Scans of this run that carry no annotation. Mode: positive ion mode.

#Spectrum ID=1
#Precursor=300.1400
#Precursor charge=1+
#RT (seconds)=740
peak_mz, Relative
114.0202, 138
137.9956, 90
149.0098, 225
156.9860, 56
191.1877, 149
223.1713, 371
224.2222, 155
232.8340, 85
240.1050, 239
242.0452, 293
244.2136, 912
246.1987, 249
255.2057, 163
257.2181, 350
258.1698, 827
264.0697, 384
266.3119, 140
268.2319, 122
270.3141, 245
283.2907, 999

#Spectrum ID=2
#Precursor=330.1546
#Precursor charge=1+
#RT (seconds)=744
peak_mz, Relative
124.0701, 87
145.0109, 107
156.9885, 58
159.0595, 42
174.2038, 50
186.1366, 591
206.2518, 76
207.1229, 999
255.0157, 51
256.1585, 41
258.2522, 113
268.3265, 244
269.2906, 138
270.1380, 107
271.0438, 39
272.1450, 67
273.7123, 52
288.1594, 41
302.8138, 39
312.2386, 142
313.2216, 336
321.1603, 54

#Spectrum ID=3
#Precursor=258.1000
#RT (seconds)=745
peak_mz, Relative
156.1980, 35
165.0535, 44
170.9421, 34
172.1068, 30
179.0703, 56
181.2272, 29
182.0209, 135
183.9434, 58
186.0113, 26
189.9987, 149
198.0642, 82
198.9928, 680
201.9946, 51
211.9998, 42
213.1530, 27
216.1277, 84
217.0589, 144
230.1356, 169
238.1414, 139
239.1740, 49
240.2138, 483
241.1508, 999

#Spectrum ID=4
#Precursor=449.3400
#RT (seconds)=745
peak_mz, Relative
138.9929, 58
140.9917, 30
179.0352, 145
181.0337, 105
269.9677, 34
300.8438, 28
318.8572, 112
320.8550, 106
328.8558, 37
330.8496, 49
358.8986, 382
359.9018, 63
360.8972, 328
379.7394, 21
391.7756, 79
407.7893, 53
408.7896, 103
409.7872, 999
418.7855, 37
419.7827, 490
426.9646, 39
431.3896, 28

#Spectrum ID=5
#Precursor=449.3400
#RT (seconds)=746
peak_mz, Relative
137.0545, 40
282.3188, 60
302.1325, 35
347.2296, 66
361.3623, 62
365.0395, 63
385.4105, 37
387.4117, 42
389.2969, 201
391.2005, 89
403.3458, 39
408.0937, 56
413.3642, 179
417.4597, 75
418.3579, 43
421.3243, 71
422.1159, 119
431.2840, 999
432.1395, 127
433.0601, 47
440.1888, 163
440.8655, 48

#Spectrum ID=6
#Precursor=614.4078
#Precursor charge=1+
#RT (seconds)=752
peak_mz, Relative
227.1639, 50
415.1469, 282
529.0816, 74
554.3253, 87
556.2875, 79
572.9378, 60
578.4495, 61
579.4250, 81
584.3464, 158
585.3495, 84
596.1168, 409
597.3329, 999

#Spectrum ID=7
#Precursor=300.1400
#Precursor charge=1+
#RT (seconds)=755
peak_mz, Relative
109.0657, 111
148.0882, 42
150.0273, 248
153.0657, 108
167.0464, 136
168.0040, 386
176.1014, 108
185.9071, 93
193.1934, 275
208.0220, 74
236.1946, 144
239.9836, 42
241.1821, 423
251.2326, 227
254.1844, 172
257.9094, 52
259.0321, 129
264.3267, 65
265.1797, 171
271.0847, 114
282.3409, 247
283.2202, 999

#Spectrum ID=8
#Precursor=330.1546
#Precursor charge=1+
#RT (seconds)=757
peak_mz, Relative
71.0980, 50
72.8787, 70
124.1340, 60
144.9721, 100
186.1212, 280
187.1134, 59
197.2030, 52
207.0628, 999
254.0948, 46
255.9975, 57
258.0721, 165
268.2595, 204
270.1960, 104
271.1080, 74
272.1326, 123
284.1823, 62
289.1477, 43
295.3097, 85
302.7254, 89
311.2192, 67
312.1761, 171
313.1172, 194

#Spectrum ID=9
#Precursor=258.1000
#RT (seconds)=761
peak_mz, Relative
80.9529, 36
130.9199, 42
133.1061, 44
158.0164, 59
161.1035, 72
163.1451, 24
172.9706, 46
185.9472, 74
189.9369, 177
190.9610, 30
198.0453, 91
198.9955, 431
212.1802, 85
213.0755, 37
216.0513, 109
217.0656, 114
227.0505, 74
227.8449, 46
229.1366, 25
239.1507, 214
240.1831, 573
241.0613, 999

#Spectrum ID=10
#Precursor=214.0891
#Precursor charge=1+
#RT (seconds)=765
peak_mz, Relative
98.0758, 480
107.0824, 383
115.0520, 82
119.0461, 218
123.1100, 754
139.9352, 253
141.1308, 195
142.0046, 214
150.1460, 253
151.0966, 110
155.1911, 222
155.9716, 423
157.0439, 392
158.1569, 84
163.9958, 134
170.0277, 145
171.1157, 86
179.0902, 431
180.1208, 85
186.0022, 656
196.1295, 999
197.1044, 658

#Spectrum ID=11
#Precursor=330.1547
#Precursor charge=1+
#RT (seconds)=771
peak_mz, Relative
136.9523, 50
141.0195, 37
145.1004, 193
182.9750, 38
185.9305, 467
187.0825, 146
198.0243, 43
206.0740, 47
207.0780, 999
230.0342, 38
255.1222, 43
256.2235, 90
258.0757, 83
268.2150, 320
269.2725, 280
272.1434, 141
295.0062, 56
302.8124, 93
311.3697, 122
312.1485, 183
313.1429, 242
320.8494, 56

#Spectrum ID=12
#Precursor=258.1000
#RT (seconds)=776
peak_mz, Relative
84.9880, 69
88.0456, 87
93.0351, 49
99.0902, 35
120.1375, 35
123.8970, 68
149.1921, 76
158.0135, 36
161.1993, 151
183.0669, 50
184.1105, 158
190.0620, 179
197.8242, 150
199.0200, 551
199.8173, 124
206.0868, 46
214.1217, 59
216.1747, 69
223.1608, 196
230.1152, 34
240.2238, 466
241.1519, 999

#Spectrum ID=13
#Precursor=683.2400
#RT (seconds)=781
peak_mz, Relative
357.2174, 277
371.1942, 145
384.2290, 240
477.2410, 174
493.3245, 415
553.2886, 164
589.3466, 187
590.2975, 192
598.1020, 401
599.1386, 256
609.5725, 235
614.3627, 146
619.5810, 148
623.3281, 610
625.3708, 453
626.4273, 189
627.2681, 420
647.3947, 434
656.1534, 178
665.2726, 999
666.3195, 191
667.2195, 156

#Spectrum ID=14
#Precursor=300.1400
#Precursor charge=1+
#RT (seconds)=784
peak_mz, Relative
99.1054, 131
126.0655, 299
128.0465, 51
163.0318, 31
165.0508, 163
183.7761, 138
190.0703, 31
192.1489, 77
196.1795, 57
200.0887, 230
226.2386, 56
227.1673, 62
235.2842, 57
237.2279, 105
240.1844, 102
241.1788, 68
253.2429, 70
258.2272, 179
264.1592, 89
273.8477, 62
282.2325, 988
283.3314, 999

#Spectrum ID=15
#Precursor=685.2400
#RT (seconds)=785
peak_mz, Relative
356.3018, 129
367.2238, 88
371.1272, 119
385.1652, 86
415.3120, 181
416.2995, 89
429.1790, 105
430.0998, 177
483.2611, 87
570.4341, 190
599.7465, 224
624.5225, 85
625.4831, 84
626.8997, 245
627.7978, 113
649.1362, 95
650.5945, 111
656.4022, 136
658.3813, 157
666.7493, 140
667.4744, 470
668.4703, 999

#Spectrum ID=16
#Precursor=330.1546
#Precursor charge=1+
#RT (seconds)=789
peak_mz, Relative
145.1713, 56
165.1149, 35
185.9965, 258
187.0759, 64
196.9706, 50
207.1031, 999
210.9052, 47
239.2624, 32
251.8168, 37
258.1188, 65
258.9200, 46
268.2376, 240
269.3033, 125
270.1093, 32
271.1520, 74
272.1414, 130
284.1244, 33
295.1990, 50
302.7363, 121
311.2910, 79
312.1763, 173
313.1182, 216

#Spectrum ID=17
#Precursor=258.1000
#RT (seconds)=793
peak_mz, Relative
111.0829, 28
130.1021, 33
150.1394, 23
151.0059, 36
153.9526, 33
157.9328, 28
167.0782, 66
167.9951, 21
169.0031, 29
184.0917, 24
186.0099, 52
190.0155, 146
197.0729, 36
198.0435, 146
198.9876, 339
212.0942, 147
216.0818, 97
222.0853, 48
229.1417, 26
230.0317, 172
239.9410, 663
241.0996, 999

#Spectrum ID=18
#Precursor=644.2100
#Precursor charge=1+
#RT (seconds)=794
peak_mz, Relative
255.1889, 103
355.1383, 78
357.1708, 249
372.3392, 124
373.2092, 156
431.0496, 92
443.3674, 97
447.1066, 94
459.3562, 410
514.3013, 78
555.4883, 97
559.1639, 178
584.4033, 123
585.4309, 105
595.1332, 310
606.0714, 84
608.2957, 166
609.3008, 139
616.9399, 90
625.6075, 308
626.4730, 641
627.4482, 999

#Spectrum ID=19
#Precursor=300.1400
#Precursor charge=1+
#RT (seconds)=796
peak_mz, Relative
127.0081, 35
162.8667, 273
168.0929, 188
206.9530, 60
211.0325, 114
215.1972, 89
221.1418, 63
237.0998, 24
240.0782, 150
243.1070, 122
244.2042, 120
253.9785, 139
256.1754, 30
257.1354, 88
259.0084, 36
264.0027, 151
265.1191, 89
272.2047, 52
277.1189, 143
282.2104, 818
283.2908, 999

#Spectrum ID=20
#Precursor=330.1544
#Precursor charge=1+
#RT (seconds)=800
peak_mz, Relative
123.0724, 51
137.1404, 46
165.0829, 67
186.0498, 330
202.2021, 27
207.1928, 999
213.1694, 68
223.1020, 27
255.1907, 51
256.3208, 36
262.0101, 58
268.3184, 187
269.3032, 189
271.2059, 55
272.2321, 103
286.1261, 32
295.3148, 88
302.9293, 36
308.1217, 36
311.3848, 120
312.3828, 190
313.2092, 232

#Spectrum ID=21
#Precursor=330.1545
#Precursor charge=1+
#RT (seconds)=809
peak_mz, Relative
145.0786, 110
165.0672, 45
169.1209, 42
175.1895, 44
186.0856, 242
205.9024, 48
207.0815, 999
239.8152, 46
245.1601, 44
256.2253, 116
258.2036, 105
267.2871, 45
268.2826, 293
269.2153, 116
270.1649, 82
272.1246, 119
284.2784, 41
302.8676, 107
311.3411, 100
312.3648, 128
313.2155, 220
320.9507, 39

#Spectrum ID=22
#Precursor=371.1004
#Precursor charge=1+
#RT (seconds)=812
peak_mz, Relative
91.0569, 16
109.1005, 11
123.0415, 10
135.1170, 12
147.1162, 12
149.0448, 60
149.1329, 12
229.9231, 17
244.2126, 11
266.9990, 434
268.9789, 37
279.9512, 29
281.0508, 74
281.9496, 16
285.0097, 999
299.0618, 62
302.8430, 13
320.8543, 200
330.8512, 80
339.0378, 29
340.8351, 24
355.0700, 794

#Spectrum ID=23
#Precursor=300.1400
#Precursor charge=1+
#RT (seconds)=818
peak_mz, Relative
76.0615, 24
98.0381, 23
106.0822, 55
109.0714, 64
112.0041, 61
114.1535, 36
152.0233, 44
166.0054, 188
167.9956, 99
194.1569, 37
208.0963, 48
212.1115, 39
221.0173, 86
240.0518, 47
242.0716, 26
254.1235, 213
255.0868, 93
264.1994, 142
268.2054, 26
270.0640, 31
282.1762, 294
283.0906, 999

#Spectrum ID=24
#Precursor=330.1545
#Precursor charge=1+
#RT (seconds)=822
peak_mz, Relative
137.0398, 35
145.0094, 168
167.0224, 33
169.0294, 28
185.9599, 372
207.0969, 999
229.2848, 25
251.0433, 37
254.1378, 53
255.1228, 74
256.2001, 25
258.0459, 121
267.1028, 43
268.3373, 215
269.2871, 131
272.2676, 88
294.1487, 35
295.2353, 39
302.8769, 62
311.2972, 77
312.2870, 215
313.1228, 273

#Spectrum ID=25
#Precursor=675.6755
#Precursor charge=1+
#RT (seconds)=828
peak_mz, Relative
124.9996, 31
184.0733, 999
185.0771, 281
186.0778, 134
338.3397, 13
623.3451, 10

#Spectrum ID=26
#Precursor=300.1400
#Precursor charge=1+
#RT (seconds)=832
peak_mz, Relative
86.0523, 46
90.0748, 70
106.0868, 98
118.0995, 45
141.1485, 53
152.1252, 174
166.0763, 86
168.1911, 52
171.0943, 43
183.1740, 41
186.1743, 49
195.1764, 115
199.0139, 71
200.0345, 125
215.0222, 78
223.2814, 145
229.0753, 103
237.1077, 141
253.1893, 64
254.1880, 370
282.1696, 208
283.1239, 999

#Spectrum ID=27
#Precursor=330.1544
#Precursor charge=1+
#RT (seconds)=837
peak_mz, Relative
124.0560, 35
145.0889, 148
165.1369, 72
183.0354, 58
186.0845, 346
187.0947, 40
207.0403, 999
213.1674, 39
230.1037, 44
255.1373, 44
256.1971, 39
258.1304, 53
267.1897, 57
268.1710, 230
269.2032, 112
269.9978, 47
271.9948, 63
295.1409, 66
311.3618, 69
312.1287, 270
313.1133, 311
315.0767, 47

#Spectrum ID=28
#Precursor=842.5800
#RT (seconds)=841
peak_mz, Relative
380.0786, 91
558.2278, 124
577.4470, 120
657.5607, 105
658.5460, 113
695.4416, 955
697.6278, 120
722.4766, 92
728.6015, 91
757.1848, 154
762.5417, 182
767.4750, 99
782.8027, 295
783.7368, 273
784.6432, 247
796.5674, 168
806.4966, 299
815.6416, 133
824.0364, 231
824.8352, 536
833.5523, 154
842.5723, 999

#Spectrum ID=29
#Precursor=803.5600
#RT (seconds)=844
peak_mz, Relative
203.1167, 82
204.0995, 51
219.1375, 999
220.1392, 773
221.1372, 188
413.2515, 22
505.1663, 11
506.1982, 10
560.3712, 15
561.2924, 18
562.3354, 17
617.4487, 13
618.2828, 11
674.4067, 21
729.7065, 41
730.4286, 50
784.7219, 38
786.2834, 334

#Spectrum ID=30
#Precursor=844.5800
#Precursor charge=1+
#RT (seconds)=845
peak_mz, Relative
236.0847, 146
283.1193, 100
490.4996, 135
502.4666, 695
520.5797, 999
645.6254, 123
659.3425, 131
682.6044, 217
690.5451, 90
695.6277, 207
732.4446, 275
759.9719, 104
764.4889, 89
784.5424, 99
785.6127, 413
786.5310, 502
788.4501, 169
791.5764, 97
808.6703, 111
826.0958, 162
826.7889, 309
827.5466, 116

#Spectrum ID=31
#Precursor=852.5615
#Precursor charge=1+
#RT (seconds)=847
peak_mz, Relative
277.3286, 269
470.3001, 210
530.3055, 208
561.5688, 231
562.2980, 216
635.7473, 188
705.4191, 503
716.5452, 202
734.2237, 205
746.7094, 373
766.4868, 222
767.4967, 680
770.8080, 236
789.5340, 506
792.6246, 499
793.4429, 242
794.6584, 220
816.5396, 403
821.4666, 222
834.6305, 332
835.5325, 999
837.4707, 275

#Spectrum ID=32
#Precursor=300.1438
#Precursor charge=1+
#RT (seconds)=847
peak_mz, Relative
110.0103, 56
168.0701, 162
171.1839, 43
194.0655, 39
214.9539, 89
239.1892, 129
240.9080, 44
243.0211, 52
246.1593, 75
265.1109, 45
268.2872, 31
270.2199, 143
272.2129, 74
273.1767, 210
282.1476, 999
283.1689, 542

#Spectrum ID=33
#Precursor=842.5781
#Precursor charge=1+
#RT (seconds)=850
peak_mz, Relative
371.3423, 148
519.2540, 118
529.4539, 201
634.7843, 49
695.4456, 185
698.6070, 192
706.4080, 188
730.4086, 181
747.1083, 515
757.5862, 999
758.2300, 64
762.0753, 302
781.4998, 419
784.1948, 252
796.8436, 253
798.6779, 287
824.4732, 248
825.5568, 158

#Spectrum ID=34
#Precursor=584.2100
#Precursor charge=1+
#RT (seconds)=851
peak_mz, Relative
163.0609, 15
237.0794, 999
238.0798, 312
239.0759, 543
311.0980, 50
312.0987, 26
313.0954, 63

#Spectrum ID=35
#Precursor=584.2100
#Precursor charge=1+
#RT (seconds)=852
peak_mz, Relative
237.0172, 255
238.0381, 92
239.0068, 185
311.0781, 34
312.0350, 15
313.0745, 38
357.1256, 11
371.0751, 24
372.1361, 12
373.0317, 43
533.0027, 16
534.4802, 170
535.1108, 999

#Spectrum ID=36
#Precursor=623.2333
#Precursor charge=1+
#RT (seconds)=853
peak_mz, Relative
265.2362, 25
285.0363, 30
337.2632, 97
339.3852, 28
385.7405, 31
415.1721, 21
435.3387, 29
463.2724, 22
503.3554, 23
511.1497, 180
533.4191, 25
538.4499, 21
563.1383, 128
565.6930, 25
567.2693, 999
569.5129, 27
587.4333, 22
593.0944, 21
604.7231, 69
605.4902, 148
606.5432, 37
614.4306, 29

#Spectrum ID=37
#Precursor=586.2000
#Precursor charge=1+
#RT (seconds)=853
peak_mz, Relative
163.0597, 13
237.0796, 645
238.0802, 418
239.0763, 999
240.0776, 236
241.0724, 153
311.0984, 20
312.0992, 19
313.0955, 74
314.0972, 26
315.0931, 37

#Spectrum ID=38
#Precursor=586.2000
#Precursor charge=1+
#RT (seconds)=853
peak_mz, Relative
237.0147, 107
238.0893, 94
239.0426, 192
240.0457, 60
241.0544, 53
313.0450, 32
315.1290, 11
373.0261, 29
374.0145, 13
375.0687, 40
535.1641, 29
536.2405, 109
537.0734, 999

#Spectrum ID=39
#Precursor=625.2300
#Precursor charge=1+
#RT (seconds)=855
peak_mz, Relative
219.1007, 133
239.0813, 450
313.2422, 131
338.2865, 200
387.2321, 515
412.2551, 168
473.2330, 165
488.9987, 308
494.9202, 148
524.6729, 321
539.7377, 354
549.3224, 143
562.2104, 126
565.3941, 245
568.5284, 477
569.2127, 999
579.2704, 314
583.4088, 162
590.2114, 125
606.4584, 580
607.5684, 493
616.4958, 327

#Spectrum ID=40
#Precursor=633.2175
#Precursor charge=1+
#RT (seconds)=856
peak_mz, Relative
109.9320, 459
134.1217, 543
306.8541, 999
347.9139, 490
403.6765, 489
521.1580, 565
597.7260, 560

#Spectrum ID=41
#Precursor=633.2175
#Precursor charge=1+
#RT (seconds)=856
peak_mz, Relative
237.1107, 130
306.9536, 98
331.4009, 82
341.0819, 74
441.0776, 93
443.1924, 81
445.3052, 76
473.3525, 75
474.9567, 197
501.3299, 111
528.4156, 98
545.3864, 180
559.5950, 88
573.5172, 461
574.6475, 142
575.3931, 164
577.2779, 108
588.8055, 91
592.2971, 116
597.3835, 272
614.6576, 285
615.5579, 999

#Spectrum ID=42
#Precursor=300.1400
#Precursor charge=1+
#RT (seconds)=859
peak_mz, Relative
74.0035, 61
148.8649, 64
167.8056, 54
186.2238, 75
189.2229, 121
194.1834, 45
212.0164, 68
215.0564, 74
218.2477, 69
223.1639, 39
238.0805, 116
240.0032, 144
241.1949, 43
243.1241, 97
254.2343, 134
258.1859, 87
258.9715, 131
265.1969, 44
269.1194, 126
272.3101, 63
282.2553, 548
283.1934, 999

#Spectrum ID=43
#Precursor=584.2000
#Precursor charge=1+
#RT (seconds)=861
peak_mz, Relative
163.0604, 16
237.0792, 999
238.0797, 297
239.0756, 531
311.0968, 48
312.0996, 26
313.0949, 43

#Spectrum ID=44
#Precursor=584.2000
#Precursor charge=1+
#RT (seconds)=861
peak_mz, Relative
237.1244, 243
238.0867, 101
239.1806, 167
311.1735, 14
313.1291, 26
357.1580, 11
371.0932, 14
372.1759, 14
373.0854, 51
387.1116, 15
447.0588, 11
534.1633, 87
535.1152, 999

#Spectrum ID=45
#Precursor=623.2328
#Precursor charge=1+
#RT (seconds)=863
peak_mz, Relative
144.9869, 133
171.1764, 97
195.1014, 96
211.1520, 120
239.1635, 144
313.2686, 624
337.2680, 322
367.2427, 170
511.1330, 144
533.5244, 221
536.2709, 92
538.0572, 103
562.4583, 123
563.3836, 121
566.6352, 168
567.2704, 999
576.6493, 180
587.3053, 109
604.7260, 191
605.5219, 257
606.4871, 144
615.5913, 91

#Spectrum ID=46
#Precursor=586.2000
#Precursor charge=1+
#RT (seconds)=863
peak_mz, Relative
91.9636, 15
94.0687, 16
103.8907, 15
104.1014, 17
161.1989, 18
227.8443, 17
237.0795, 573
238.0800, 361
239.0760, 999
240.0768, 207
241.0724, 143
257.2577, 19
311.0966, 25
313.0964, 72
315.0917, 26
458.4540, 17
501.5249, 19
567.3049, 16

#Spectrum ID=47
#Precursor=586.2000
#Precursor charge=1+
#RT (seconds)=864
peak_mz, Relative
237.0842, 97
238.1400, 132
239.0797, 160
240.0974, 46
241.0779, 60
311.1118, 12
313.2392, 22
315.2548, 18
373.1621, 31
374.2074, 19
375.1675, 44
535.1779, 34
536.3290, 128
537.1302, 999
567.5809, 10

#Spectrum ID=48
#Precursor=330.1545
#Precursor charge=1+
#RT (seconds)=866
peak_mz, Relative
124.1467, 25
145.0513, 112
155.0323, 23
165.9783, 25
180.9658, 35
182.1818, 42
186.0519, 262
187.1863, 64
207.1397, 999
252.9961, 28
255.2716, 49
256.1908, 50
257.9972, 100
268.2823, 396
269.2757, 74
270.1779, 59
272.2802, 42
295.3390, 48
302.9320, 70
311.3550, 32
312.3308, 213
313.1913, 222

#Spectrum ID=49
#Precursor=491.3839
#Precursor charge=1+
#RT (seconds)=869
peak_mz, Relative
262.9171, 57
279.0893, 41
283.1212, 56
367.2640, 52
371.0419, 49
377.3934, 65
389.4020, 49
391.1704, 77
403.1208, 112
417.4052, 65
427.2619, 78
431.2722, 182
433.3776, 103
434.9798, 166
445.2859, 80
449.2395, 100
455.3834, 76
459.2745, 212
473.2377, 999
474.3487, 136
482.7998, 339
483.4131, 123

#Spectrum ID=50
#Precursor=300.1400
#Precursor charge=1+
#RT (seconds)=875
peak_mz, Relative
100.0209, 25
111.0882, 75
147.1289, 43
152.0834, 71
167.0092, 46
176.9111, 134
182.2216, 48
195.1791, 96
199.1508, 57
210.0261, 37
218.1082, 33
230.1780, 37
236.7397, 45
240.1877, 177
256.1301, 93
258.8229, 34
264.1497, 293
264.9987, 25
271.1210, 29
272.0508, 56
282.1688, 476
283.2088, 999

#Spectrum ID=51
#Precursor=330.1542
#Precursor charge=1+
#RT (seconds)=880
peak_mz, Relative
108.1068, 49
123.1661, 80
145.1098, 78
165.1687, 52
171.1475, 58
186.0257, 379
187.0311, 93
206.2528, 69
207.1104, 999
213.1159, 107
244.9998, 48
254.0459, 49
258.1470, 57
269.2291, 292
272.1383, 91
284.1345, 50
295.1337, 95
302.8412, 86
311.2848, 61
312.2960, 296
313.1557, 232
320.9478, 47

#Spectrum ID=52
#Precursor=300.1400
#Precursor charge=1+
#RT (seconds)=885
peak_mz, Relative
73.9413, 23
97.0736, 22
113.0934, 75
148.8617, 94
152.1660, 26
156.1144, 43
167.8165, 21
225.1479, 43
230.1028, 60
240.1734, 138
241.0275, 225
241.9587, 52
252.0210, 84
253.0027, 22
259.8951, 27
261.8863, 66
265.1352, 75
268.9905, 61
272.2935, 126
272.9603, 17
282.1661, 464
283.1333, 999

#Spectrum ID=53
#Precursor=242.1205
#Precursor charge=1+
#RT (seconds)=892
peak_mz, Relative
88.0663, 66
108.0213, 60
113.0838, 115
123.1303, 61
126.0908, 93
135.1075, 95
154.9092, 160
169.1361, 67
171.1855, 112
177.9884, 80
181.9534, 999
183.1377, 265
192.2280, 113
194.0610, 88
200.1817, 120
200.9699, 228
208.1631, 72
210.1856, 91
214.2487, 159
215.0569, 97
223.8946, 884
225.0000, 372

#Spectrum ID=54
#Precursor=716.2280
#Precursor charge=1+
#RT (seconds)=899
peak_mz, Relative
147.0656, 24
149.0448, 112
163.0603, 27
167.0554, 14
207.0323, 28
221.0846, 44
223.0636, 132
225.0429, 82
237.0794, 599
266.9991, 105
281.0511, 231
285.0097, 239
297.0836, 23
299.0616, 182
311.0975, 39
341.0176, 420
355.0699, 999
359.0285, 333
371.1007, 51
400.9853, 14
415.0360, 30
429.0885, 162

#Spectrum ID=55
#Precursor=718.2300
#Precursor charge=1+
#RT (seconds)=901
peak_mz, Relative
149.0446, 187
223.0645, 266
237.0793, 999
238.0803, 211
239.0761, 255
266.9984, 135
281.0513, 281
282.0498, 160
283.0479, 113
285.0099, 245
287.0078, 170
299.0608, 150
341.0164, 361
342.0168, 133
343.0155, 298
355.0695, 896
356.0696, 394
357.0673, 959
359.0274, 279
360.0273, 113
361.0273, 343
431.0847, 166

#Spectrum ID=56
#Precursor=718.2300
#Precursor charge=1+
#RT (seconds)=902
peak_mz, Relative
281.0073, 46
283.0531, 52
340.9792, 50
342.9453, 51
354.9984, 134
356.1298, 94
356.9806, 157
371.0457, 176
372.0367, 106
373.0781, 191
428.9666, 485
430.0095, 381
431.0649, 999
445.0019, 195
446.0330, 134
447.0446, 303
521.0515, 59
653.1653, 143
667.6944, 115
668.9574, 767
682.3691, 62
683.1126, 462

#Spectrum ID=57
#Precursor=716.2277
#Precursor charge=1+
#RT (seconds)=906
peak_mz, Relative
149.0446, 112
163.0607, 31
195.2047, 17
207.0309, 28
221.0841, 34
223.0635, 152
225.0441, 66
237.0792, 604
248.2456, 17
266.9984, 102
281.0511, 222
285.0095, 219
297.0825, 35
299.0611, 191
337.9795, 17
341.0175, 413
355.0698, 999
359.0286, 320
371.1003, 60
415.0380, 30
429.0870, 135
659.4928, 15

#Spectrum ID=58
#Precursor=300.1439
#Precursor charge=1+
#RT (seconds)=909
peak_mz, Relative
97.9156, 161
100.1377, 117
141.0234, 140
156.0969, 74
168.0775, 82
193.1926, 96
200.9979, 261
212.0277, 608
232.1978, 177
236.9363, 464
237.9269, 209
240.0949, 199
247.0954, 325
252.9048, 89
259.0977, 91
264.8745, 269
269.2772, 148
273.1902, 96
277.7537, 124
282.3145, 999
283.2285, 971
283.9902, 124

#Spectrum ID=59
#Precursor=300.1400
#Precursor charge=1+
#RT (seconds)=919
peak_mz, Relative
106.1153, 23
113.9410, 105
124.1420, 53
128.1627, 175
130.0216, 31
139.9966, 65
156.1159, 82
156.9867, 29
158.9039, 16
182.0602, 198
183.1570, 114
199.0397, 123
200.1473, 123
226.1384, 78
228.0959, 116
254.2540, 152
254.9637, 32
259.0425, 25
265.1467, 30
273.1774, 35
282.2930, 552
283.2244, 999

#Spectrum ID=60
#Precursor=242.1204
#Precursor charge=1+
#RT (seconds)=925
peak_mz, Relative
98.0388, 241
110.1025, 66
132.0431, 106
132.9164, 101
135.0038, 112
150.1091, 95
153.0255, 87
164.0078, 131
169.1048, 99
172.1707, 57
181.9970, 999
183.0035, 103
184.1890, 130
200.0787, 180
200.7851, 266
205.1394, 304
209.2320, 68
212.9475, 143
215.1570, 97
223.1758, 161
224.0602, 783
225.1447, 506

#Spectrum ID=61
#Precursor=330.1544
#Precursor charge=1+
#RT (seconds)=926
peak_mz, Relative
137.0665, 47
145.0085, 74
182.9932, 68
185.9162, 361
186.8674, 85
197.1106, 41
207.0358, 999
253.9474, 44
255.1111, 73
256.1294, 77
258.0895, 53
267.1235, 43
268.1697, 205
269.2232, 86
270.0205, 45
272.1006, 78
284.0906, 36
287.0046, 36
295.2012, 100
311.3032, 96
312.2115, 80
313.0765, 176

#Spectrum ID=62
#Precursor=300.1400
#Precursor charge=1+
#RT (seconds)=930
peak_mz, Relative
137.9305, 52
155.0981, 62
164.9610, 69
168.0313, 150
170.0676, 57
171.9724, 50
185.9314, 135
187.1162, 79
199.0108, 177
203.1040, 71
229.1764, 67
236.7655, 81
240.0723, 118
241.0953, 66
244.1957, 112
254.1268, 298
265.1962, 150
270.9613, 73
272.2607, 58
282.3305, 448
283.1160, 999
283.7595, 168

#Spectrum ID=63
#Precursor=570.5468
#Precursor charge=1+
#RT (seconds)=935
peak_mz, Relative
123.0285, 58
135.0473, 106
137.0608, 68
149.0473, 62
153.1570, 30
158.0575, 54
163.1384, 39
207.1315, 53
225.1851, 579
253.2746, 31
254.2970, 251
272.3052, 999
328.3375, 164
371.2527, 57
430.2108, 57
458.2453, 55
478.5648, 39
496.5211, 188
513.2378, 58
514.2497, 398
552.4809, 57
553.4216, 173

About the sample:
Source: Homo sapiens
MS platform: LTQ Velos ETD
Run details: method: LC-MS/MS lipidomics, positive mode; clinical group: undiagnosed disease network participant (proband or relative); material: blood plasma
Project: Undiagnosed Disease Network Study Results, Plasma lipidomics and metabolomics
